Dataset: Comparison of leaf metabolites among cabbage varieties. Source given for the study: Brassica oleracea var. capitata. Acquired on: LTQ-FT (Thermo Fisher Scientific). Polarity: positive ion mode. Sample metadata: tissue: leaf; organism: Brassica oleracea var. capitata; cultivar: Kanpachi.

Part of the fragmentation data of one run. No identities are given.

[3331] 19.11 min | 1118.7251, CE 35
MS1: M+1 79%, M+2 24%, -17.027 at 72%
mz = np.array([1086.666, 645.840, 648.456, 1091.777])
intensity = np.array([999, 340, 228, 128])

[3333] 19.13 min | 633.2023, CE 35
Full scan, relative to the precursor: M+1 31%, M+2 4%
mz = np.array([470.958, 309.054, 291.097, 452.967])
intensity = np.array([999, 417, 197, 93])

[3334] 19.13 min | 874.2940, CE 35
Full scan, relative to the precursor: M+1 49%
mz = np.array([743.915, 800.192, 837.962, 775.828, 600.982, 776.875, 841.035, 856.349, 711.422, 784.559, 521.463, 639.058, 517.441, 802.633, 843.400, 786.603, 835.793, 538.259, 587.409, 422.495, 522.195, 488.111])
intensity = np.array([999, 808, 240, 204, 197, 194, 171, 127, 98, 92, 92, 90, 89, 89, 83, 67, 59, 52, 49, 44, 39, 34])

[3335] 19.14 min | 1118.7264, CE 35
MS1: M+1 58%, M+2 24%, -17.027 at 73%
mz = np.array([1085.975, 697.376, 801.705, 908.365, 768.157, 666.203])
intensity = np.array([999, 185, 177, 89, 85, 64])

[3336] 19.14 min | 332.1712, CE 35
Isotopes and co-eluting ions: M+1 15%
mz = np.array([258.173, 315.266, 172.136, 189.154, 144.153, 314.185, 301.173, 259.219, 240.245])
intensity = np.array([999, 608, 567, 452, 324, 266, 206, 40, 32])

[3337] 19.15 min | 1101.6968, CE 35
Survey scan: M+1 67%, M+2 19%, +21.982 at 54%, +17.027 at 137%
mz = np.array([665.237, 1083.661, 647.370, 1043.407, 485.318, 607.380, 891.428, 486.355, 339.326, 892.436, 988.367, 970.496, 504.244, 598.273, 391.146])
intensity = np.array([999, 295, 266, 202, 151, 77, 72, 62, 52, 51, 46, 39, 38, 33, 30])

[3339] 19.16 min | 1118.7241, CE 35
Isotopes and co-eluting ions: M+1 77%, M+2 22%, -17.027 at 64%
mz = np.array([1100.151, 1047.554])
intensity = np.array([999, 596])

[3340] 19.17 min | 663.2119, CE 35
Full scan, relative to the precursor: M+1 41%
mz = np.array([339.002, 500.888, 321.075])
intensity = np.array([999, 949, 262])

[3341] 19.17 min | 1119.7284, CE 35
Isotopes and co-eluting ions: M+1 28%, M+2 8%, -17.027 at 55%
mz = np.array([1057.704, 1077.801])
intensity = np.array([999, 353])

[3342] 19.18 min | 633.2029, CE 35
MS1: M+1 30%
mz = np.array([470.975, 309.071, 290.991, 535.319, 422.344, 452.843, 395.259, 460.112])
intensity = np.array([999, 430, 279, 70, 62, 60, 34, 32])

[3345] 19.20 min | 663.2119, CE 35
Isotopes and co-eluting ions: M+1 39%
mz = np.array([339.010, 500.907, 321.031, 482.741, 261.173])
intensity = np.array([999, 697, 277, 33, 32])

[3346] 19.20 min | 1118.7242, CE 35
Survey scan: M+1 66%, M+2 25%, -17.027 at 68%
mz = np.array([697.937, 336.308, 1100.589, 1101.356, 1000.875, 809.598, 893.109])
intensity = np.array([999, 492, 275, 177, 142, 105, 65])

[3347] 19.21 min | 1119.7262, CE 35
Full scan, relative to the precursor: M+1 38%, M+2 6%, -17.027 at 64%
mz = np.array([994.854, 957.068, 454.421, 799.767])
intensity = np.array([999, 398, 353, 86])

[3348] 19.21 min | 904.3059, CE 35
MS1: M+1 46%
mz = np.array([871.950, 836.598, 880.840, 823.308, 876.477, 837.604, 883.322, 514.511, 752.642, 846.644, 886.265, 850.578, 516.748, 756.386, 662.958, 675.205])
intensity = np.array([999, 411, 318, 293, 266, 238, 199, 198, 173, 144, 114, 89, 89, 84, 80, 74])

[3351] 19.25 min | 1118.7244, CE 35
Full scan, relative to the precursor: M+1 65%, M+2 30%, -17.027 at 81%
mz = np.array([1019.621, 499.386, 1054.576, 768.682, 904.112, 1100.851, 967.785, 795.363])
intensity = np.array([999, 872, 750, 723, 479, 414, 347, 288])

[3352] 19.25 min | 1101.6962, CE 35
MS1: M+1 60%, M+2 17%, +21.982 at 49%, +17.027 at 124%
mz = np.array([665.267, 1083.660, 647.336, 1043.504, 485.294, 607.216, 486.346, 891.424, 892.370, 970.557, 339.171, 504.169, 514.261, 598.297, 619.347, 988.446])
intensity = np.array([999, 308, 276, 164, 156, 97, 77, 66, 63, 47, 43, 35, 35, 33, 33, 30])

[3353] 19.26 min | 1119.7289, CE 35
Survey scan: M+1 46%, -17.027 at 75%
mz = np.array([643.544, 778.992, 1057.324, 947.227])
intensity = np.array([999, 247, 234, 233])

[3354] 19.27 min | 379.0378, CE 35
mz = np.array([310.984, 309.989])
intensity = np.array([999, 315])

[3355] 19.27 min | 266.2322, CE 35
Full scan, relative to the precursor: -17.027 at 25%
mz = np.array([237.985, 202.084, 251.062, 249.103, 165.989, 167.061, 222.969, 247.924, 250.046, 224.954, 238.889])
intensity = np.array([999, 556, 387, 190, 125, 99, 90, 81, 63, 39, 35])

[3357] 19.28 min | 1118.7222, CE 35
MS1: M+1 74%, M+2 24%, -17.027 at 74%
mz = np.array([810.132, 662.444, 804.673, 1101.869, 876.123, 437.403, 1060.299])
intensity = np.array([999, 749, 494, 443, 427, 371, 346])

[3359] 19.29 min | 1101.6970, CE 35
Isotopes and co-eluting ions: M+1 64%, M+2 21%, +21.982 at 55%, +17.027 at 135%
mz = np.array([665.291, 1083.535, 647.276, 1043.365, 485.247, 607.230, 486.264, 892.371, 891.361, 339.140, 504.334, 970.575, 514.236, 834.304, 357.075, 1073.413, 632.352, 391.279])
intensity = np.array([999, 343, 311, 232, 194, 104, 74, 73, 73, 60, 60, 58, 47, 37, 36, 36, 33, 31])

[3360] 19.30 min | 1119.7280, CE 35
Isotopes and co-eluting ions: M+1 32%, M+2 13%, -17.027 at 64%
mz = np.array([1055.741, 1087.388, 1055.030, 990.651, 962.149, 932.231, 1026.279])
intensity = np.array([999, 918, 490, 466, 414, 294, 233])

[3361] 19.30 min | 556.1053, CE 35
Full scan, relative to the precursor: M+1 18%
mz = np.array([410.054, 162.147])
intensity = np.array([999, 39])

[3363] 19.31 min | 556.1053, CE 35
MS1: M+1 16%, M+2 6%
mz = np.array([410.139, 162.154])
intensity = np.array([999, 41])

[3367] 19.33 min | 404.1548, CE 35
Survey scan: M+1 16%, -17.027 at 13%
mz = np.array([151.049, 350.734, 372.805, 360.047, 395.671, 357.964, 220.108, 362.941, 224.969, 386.111, 359.021, 311.211, 335.405, 296.130, 176.155, 260.113, 345.739])
intensity = np.array([999, 956, 848, 781, 621, 570, 560, 550, 504, 460, 447, 381, 258, 257, 245, 167, 157])

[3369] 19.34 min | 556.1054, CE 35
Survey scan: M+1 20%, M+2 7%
mz = np.array([410.023, 162.195])
intensity = np.array([999, 33])

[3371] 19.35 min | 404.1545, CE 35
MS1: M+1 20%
mz = np.array([351.173, 387.355, 385.350, 335.908, 372.327, 362.900, 278.167, 225.217, 388.791, 150.138, 346.231, 231.111, 216.915, 328.920, 175.207])
intensity = np.array([999, 792, 719, 691, 476, 442, 204, 202, 192, 186, 155, 124, 117, 78, 68])

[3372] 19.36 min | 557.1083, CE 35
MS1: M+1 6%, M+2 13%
mz = np.array([411.100, 410.175])
intensity = np.array([999, 470])

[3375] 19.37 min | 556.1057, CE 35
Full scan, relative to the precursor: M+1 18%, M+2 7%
mz = np.array([410.016, 162.102])
intensity = np.array([999, 39])

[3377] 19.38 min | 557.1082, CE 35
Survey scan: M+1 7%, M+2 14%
mz = np.array([411.038, 410.045, 162.118])
intensity = np.array([999, 325, 41])

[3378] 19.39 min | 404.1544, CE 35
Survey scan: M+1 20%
mz = np.array([362.951, 358.371, 296.278, 376.204, 384.049, 396.452, 195.140, 283.087, 371.965, 171.922, 389.231, 386.274, 367.796])
intensity = np.array([999, 922, 733, 721, 667, 601, 430, 376, 358, 294, 264, 255, 250])

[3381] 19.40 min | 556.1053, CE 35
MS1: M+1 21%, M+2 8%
mz = np.array([410.036, 162.165])
intensity = np.array([999, 37])

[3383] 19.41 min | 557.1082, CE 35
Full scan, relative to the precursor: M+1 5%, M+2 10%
mz = np.array([411.068, 409.994])
intensity = np.array([999, 290])

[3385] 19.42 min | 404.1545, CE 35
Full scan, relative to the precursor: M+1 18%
mz = np.array([386.160, 330.004, 363.293, 374.226, 274.251, 195.068, 288.336, 357.795, 299.904])
intensity = np.array([999, 359, 277, 208, 170, 140, 106, 48, 44])

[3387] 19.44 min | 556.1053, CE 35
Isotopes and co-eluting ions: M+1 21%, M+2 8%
mz = np.array([410.008, 162.145])
intensity = np.array([999, 32])

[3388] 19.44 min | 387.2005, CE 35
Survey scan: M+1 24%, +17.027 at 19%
mz = np.array([207.146, 368.965, 225.224, 189.237, 149.083, 368.273])
intensity = np.array([999, 337, 109, 107, 86, 55])

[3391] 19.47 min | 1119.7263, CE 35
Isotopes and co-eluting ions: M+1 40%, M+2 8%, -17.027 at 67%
mz = np.array([1087.920, 830.034, 768.651, 775.063, 1014.657, 796.710, 1075.092, 604.117])
intensity = np.array([999, 438, 247, 241, 175, 125, 74, 52])

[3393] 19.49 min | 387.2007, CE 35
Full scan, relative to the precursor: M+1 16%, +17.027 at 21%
mz = np.array([207.126, 369.243, 225.017, 368.321, 189.243, 224.131, 163.073, 372.006])
intensity = np.array([999, 272, 238, 190, 113, 46, 40, 37])

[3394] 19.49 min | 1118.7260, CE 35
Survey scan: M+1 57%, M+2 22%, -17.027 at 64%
mz = np.array([1056.899])
intensity = np.array([999])

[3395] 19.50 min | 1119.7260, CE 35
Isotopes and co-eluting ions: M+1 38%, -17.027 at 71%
mz = np.array([1072.893, 1087.487, 538.682])
intensity = np.array([999, 447, 331])
